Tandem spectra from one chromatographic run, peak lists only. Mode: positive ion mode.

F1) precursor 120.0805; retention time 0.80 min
120.079 100
103.054 11

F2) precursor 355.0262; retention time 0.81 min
311.037 100
267.044 80
317.694 72
241.109 69
198.044 64
181.041 60
141.999 59
298.800 59
337.019 59
308.262 58
308.171 54
201.057 47
187.071 45
191.029 45
113.034 40
165.018 40
312.142 39
306.123 33
312.693 22
311.717 19

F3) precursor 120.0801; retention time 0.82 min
120.080 100
93.072 14
103.051 9
102.033 6
84.960 5

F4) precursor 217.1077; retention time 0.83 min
217.110 100
203.957 23
109.064 22
115.106 20
140.073 20
143.996 19
155.075 17
173.080 16
181.126 16
199.098 15
86.094 14
183.136 14
111.041 13
109.099 13
111.076 13
193.944 12
173.123 11
201.125 11
194.942 5

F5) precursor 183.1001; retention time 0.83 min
183.100 100
159.969 70
113.963 55
137.101 41
141.960 36
97.968 34
156.139 29
117.977 29
124.043 29
99.967 26
102.089 26
142.047 26
99.945 23
153.049 23
179.977 23
123.111 23
155.114 22
88.930 21
131.971 20
142.956 19
125.836 17
166.102 9

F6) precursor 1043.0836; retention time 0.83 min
122.082 100
89.020 21
104.073 18
251.095 17
910.253 15
532.900 15
738.942 15
851.861 15
200.046 14
321.166 14
528.905 14
656.128 14
959.311 13
82.001 13
116.065 12
739.926 12
755.779 12
683.087 12
922.016 12
540.009 11
581.216 10
839.000 10
618.260 10
872.748 10
947.164 10
410.948 9
641.242 9
949.325 8
880.960 7
1022.030 7
944.010 7
308.929 5
525.997 4
353.028 3
586.220 3

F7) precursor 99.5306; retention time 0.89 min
98.983 100
99.046 53

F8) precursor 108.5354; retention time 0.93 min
98.512 100
97.515 44
99.336 19
99.397 9

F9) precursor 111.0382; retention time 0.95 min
99.013 100
87.004 61
88.023 52
100.140 46

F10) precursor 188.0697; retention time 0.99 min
132.101 100
147.066 53
181.975 47
125.093 39
165.959 38
188.070 38
123.084 37
143.132 34
146.060 32
95.089 32
84.960 31
155.102 27
171.097 24
144.001 12

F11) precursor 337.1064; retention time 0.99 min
337.109 100
290.142 69
253.140 36
97.049 33
304.078 29
231.051 27
256.036 21
223.092 20
175.844 5

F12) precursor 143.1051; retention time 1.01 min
125.061 100
111.037 97
97.104 94
96.090 91
84.957 87
125.097 84
124.079 81
125.981 79
83.087 75
124.946 60

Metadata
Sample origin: Homo sapiens
Acquired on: maXis
Study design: Skin swabs from a single volunteer were collected at psoriasis lesions and at nearby healthy skin to compare skin metabolites. The design is a pilot observational comparison of lesional versus healthy skin, with blanks and empty swabs.
Extract: ethanol-water (1:1)
Material: skin swab
Clinical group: psoriasis
Method: C18 reverse phase, ESI positive, maXis
Data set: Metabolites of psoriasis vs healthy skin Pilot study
